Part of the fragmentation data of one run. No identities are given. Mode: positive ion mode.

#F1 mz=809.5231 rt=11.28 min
Mass	Abund
165.0904	6
180.1026	86
181.1050	7
184.0715	37
185.0771	10
285.1210	13
297.1239	10
303.1701	100
304.1787	18
397.3084	7
461.1992	8
462.2025	14
489.3181	7
501.3070	12
550.5216	7
586.2789	15
587.2780	7
666.3882	21
667.3907	12
791.4645	8
791.5031	7
792.4783	8

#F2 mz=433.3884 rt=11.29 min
Mass	Abund
104.0535	4
107.0556	4
109.1028	5
124.0873	4
133.1019	4
135.0808	11
137.0961	9
146.9992	4
151.0760	75
152.0827	4
163.0775	8
163.1131	6
165.0914	100
166.0947	53
167.1024	10
173.0935	4
176.0854	9
191.1080	50
205.1239	10
206.1354	6
219.1411	5
267.1003	4

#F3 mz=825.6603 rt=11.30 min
Mass	Abund
145.1012	2
159.0984	2
180.1009	2
189.1620	2
227.1835	2
241.1943	2
253.1904	3
254.2055	3
255.2097	2
287.2025	3
289.2162	4
339.2707	5
355.2617	2
357.2798	19
358.2775	5
379.3099	4
380.3060	2
397.3098	100
398.3124	31
399.3159	4
415.3112	2
437.1922	3

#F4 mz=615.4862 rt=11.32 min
Mass	Abund
173.1320	12
247.2111	8
249.1122	11
283.1641	9
317.2094	21
335.2202	100
336.2195	20
337.2373	17
339.2016	8
613.3821	13
613.4788	8

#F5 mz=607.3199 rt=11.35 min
Mass	Abund
123.0828	5
135.1209	6
327.2238	7
447.2293	6
460.2251	16
461.2368	8
462.2342	10
477.2233	8
487.2466	7
488.2613	6
505.2255	13
519.2472	5
547.2734	100
548.2744	35
549.2809	15
576.2551	6
579.3275	7
605.3912	9
605.4600	10

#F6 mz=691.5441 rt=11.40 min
Mass	Abund
123.0405	16
135.0739	13
165.0588	11
269.1389	15
341.2378	18
347.1928	11
353.2307	25
355.2695	19
356.2710	12
389.1735	11
395.2502	15
407.2312	13
409.2571	100
410.2696	23
414.2586	10
474.2807	13
671.4759	10
672.4932	11
688.4931	16
689.4268	21
689.4896	71

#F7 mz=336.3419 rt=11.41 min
Mass	Abund
81.0359	16
84.0461	18
97.0650	14
98.0597	31
107.0864	21
112.0757	32
126.0909	25
137.0941	17
140.1063	68
154.1232	85
165.1285	16
168.1357	26
182.1552	28
196.1706	17
210.1817	23
212.2424	15
238.2167	14
252.2374	16
266.2437	15
277.1383	18
280.2614	100
281.2699	66

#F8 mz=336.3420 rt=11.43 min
Mass	Abund
95.0475	11
95.0850	21
98.0597	55
109.0624	13
109.1011	25
112.0767	21
123.0789	12
126.0902	25
140.1066	26
142.1235	12
147.1143	15
152.1075	13
154.1214	45
168.1381	25
182.1568	22
196.1674	16
210.1857	10
212.2375	27
224.2036	20
263.2361	13
280.2616	100
281.2685	26

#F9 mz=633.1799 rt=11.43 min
Mass	Abund
167.0577	24
223.0652	32
224.0646	35
225.0567	48
227.0448	29
285.0103	53
287.0072	34
288.0071	33
299.0609	35
300.0633	38
301.0600	60
302.0608	24
355.0693	56
356.0709	64
357.0688	100
358.0672	36
359.0291	25
359.0618	18
361.0265	38
373.0970	20
375.0804	19
630.4784	18

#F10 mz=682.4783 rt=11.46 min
Mass	Abund
107.0859	24
109.0999	37
133.1011	29
138.0544	48
161.1345	29
187.1478	37
189.1638	100
201.1642	41
203.1808	96
204.1835	23
213.1661	26
215.1789	54
217.1953	29
241.1967	25
297.2581	32
405.3526	91
406.3528	28
423.3626	57
527.3887	77
528.3931	38
538.5195	49
539.5257	32

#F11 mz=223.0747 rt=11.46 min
Mass	Abund
116.9875	18
132.9590	50
133.9566	18
140.9496	17
151.0205	22
155.9745	42
156.9730	16
168.0552	15
191.0007	66
192.9971	15
196.9789	19
197.9642	15
207.0298	69
209.0134	100
210.0160	22

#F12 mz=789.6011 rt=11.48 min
Mass	Abund
184.0749	19
357.2792	16
358.2827	30
397.2740	90
398.2739	18
415.2835	100
416.2882	31
433.2977	18

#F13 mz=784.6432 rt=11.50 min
Mass	Abund
153.0901	2
161.1360	2
163.1465	2
181.1229	2
184.0725	28
189.1683	3
195.1367	3
204.0863	2
221.1521	2
247.1722	2
311.2820	2
321.2577	3
339.2676	10
355.2584	2
357.2792	100
358.2231	2
358.2819	24
359.2840	3
375.2969	2
714.5434	2
731.5598	2
782.5650	2

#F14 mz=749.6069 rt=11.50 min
Mass	Abund
81.0711	6
107.0856	5
147.1127	9
167.1091	5
175.1466	6
187.1488	9
203.1759	5
205.1583	6
207.1404	7
215.1780	6
229.1917	6
247.1698	8
249.1902	9
261.1852	9
262.1848	5
275.1975	5
275.2201	7
311.2718	6
339.2701	13
342.2854	7
357.2801	100
358.2888	26

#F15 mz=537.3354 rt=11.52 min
Mass	Abund
144.0833	41
256.2682	93
282.2794	100
283.2823	51
284.2992	49
295.1471	36
311.2893	55
535.2709	72

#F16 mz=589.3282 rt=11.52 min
Mass	Abund
133.0994	2
257.1705	2
259.1128	3
273.1242	2
288.1448	11
289.1544	4
299.1344	8
301.1547	100
302.1578	19
303.1587	4
539.4210	2
558.0149	3
586.0424	4
587.4681	3

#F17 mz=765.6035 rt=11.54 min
Mass	Abund
107.0862	3
175.1485	3
195.0054	3
195.1388	3
215.1802	3
221.1542	3
229.1973	3
243.2112	2
247.1693	3
261.1839	3
275.1978	4
321.2577	3
337.2543	2
338.2553	2
339.2709	9
340.2673	3
355.2647	17
356.2686	6
357.2794	100
358.2850	19
373.2772	7
374.2746	2

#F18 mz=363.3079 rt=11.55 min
Mass	Abund
86.0979	5
109.0664	5
123.0796	19
133.0993	8
135.0826	6
149.1353	5
157.0877	5
174.9927	5
179.0983	4
179.1433	100
180.1468	7
193.1585	6
275.2066	5
307.2271	5

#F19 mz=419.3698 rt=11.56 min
Mass	Abund
109.0659	3
109.0990	3
121.0640	6
137.0587	46
138.0636	6
149.0599	3
149.0952	6
150.0678	21
150.1015	3
159.0773	3
162.0684	6
163.0697	8
164.0679	3
175.0755	13
176.0821	4
177.0918	100
178.0948	19
189.0886	4
191.1047	11
203.1055	3
217.1194	3
295.3011	3

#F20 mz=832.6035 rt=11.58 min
Mass	Abund
184.0711	3
201.1645	3
262.2504	34
264.2621	4
280.2312	3
280.2632	22
303.1761	3
313.2738	100
314.2794	20
315.2800	4
360.2302	18
404.3156	10
422.3224	29
423.3366	8
434.2673	4
440.3261	5
531.3588	3
654.4312	3
654.4875	13
655.4828	4
672.4930	26
673.4916	13

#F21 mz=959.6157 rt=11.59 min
Mass	Abund
118.0832	41
119.0849	35
335.2604	43
525.2944	36
681.3330	100
682.3430	39

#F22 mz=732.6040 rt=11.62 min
Mass	Abund
135.1168	7
149.1355	8
158.0803	11
161.1351	8
175.1497	11
184.0724	56
201.1652	27
215.1828	27
221.1522	7
262.2491	8
263.2488	8
275.1993	8
280.2646	11
281.2664	8
339.2704	35
357.2800	47
358.2837	17
414.3011	100
415.3033	23
534.4981	7
552.4974	19
570.5065	10

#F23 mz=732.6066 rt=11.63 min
Mass	Abund
135.1165	7
158.0800	8
184.0721	23
189.1301	7
189.1635	9
201.1636	19
215.1781	11
221.1569	6
243.2119	7
247.1703	9
249.1807	8
262.2463	9
275.2059	9
280.2645	7
321.2587	19
339.2683	29
340.2675	13
357.2758	59
358.2887	10
414.3009	100
415.3055	29
552.5049	18

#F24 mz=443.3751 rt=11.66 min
Mass	Abund
93.0658	5
105.0689	7
107.0506	5
123.0770	5
136.0800	6
137.0936	6
137.1271	7
149.0951	12
164.0844	10
165.0902	100
166.0913	7
175.1051	6
175.1498	5
177.0866	9
185.1336	6
190.1032	5
191.1120	9
203.1115	6
205.1222	20
262.8640	5
415.3306	6

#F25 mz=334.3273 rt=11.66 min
Mass	Abund
136.0729	76
152.1118	100
153.1143	52
193.1978	44
218.8735	78
219.8698	54
280.2982	46
292.2669	43

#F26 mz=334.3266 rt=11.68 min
Mass	Abund
95.0857	31
98.0612	100
110.0976	33
124.0750	27
133.1027	24
137.0837	28
138.0926	26
150.0910	26
152.1059	27
154.9843	16
164.1043	16
166.1283	37
196.1791	17
200.8602	23
218.8685	22
266.2907	21
280.2987	20
306.3146	38

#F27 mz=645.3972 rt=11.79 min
Mass	Abund
97.1022	6
109.0956	4
264.2705	3
265.2750	3
266.2494	4
282.2784	100
283.2807	31
284.2834	3
286.0272	27
288.0251	8
309.2672	3
318.0564	20
319.0547	7
320.0501	11
346.0815	6
355.2634	6
364.0904	11
365.0900	4
366.0982	4
407.1352	5
488.4760	5
506.4910	3

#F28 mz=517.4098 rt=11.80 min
Mass	Abund
179.1078	56
356.3231	53
370.3548	93
371.3456	100
461.2247	49

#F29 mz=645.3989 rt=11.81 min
Mass	Abund
125.1318	6
132.0084	6
197.0794	6
227.1422	6
264.2690	9
266.2401	7
282.2782	100
283.2811	14
286.0261	18
288.0239	10
318.0560	10
331.2616	6
364.0915	12
424.9131	5
506.4847	9

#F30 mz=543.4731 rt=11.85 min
Mass	Abund
123.1088	4
133.1028	7
139.0804	4
165.0916	100
166.0971	10
246.1182	6
256.2633	11
284.2744	4
311.3023	4
312.2966	4
358.3466	6
384.3295	4
418.3673	9

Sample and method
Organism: Homo sapiens and Solanum lycopersicum mixture
Acquired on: maXis
Serum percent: 0
Material: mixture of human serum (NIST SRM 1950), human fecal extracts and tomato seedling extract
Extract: 70/30 methanol/water, SPE Oasis HLB
Data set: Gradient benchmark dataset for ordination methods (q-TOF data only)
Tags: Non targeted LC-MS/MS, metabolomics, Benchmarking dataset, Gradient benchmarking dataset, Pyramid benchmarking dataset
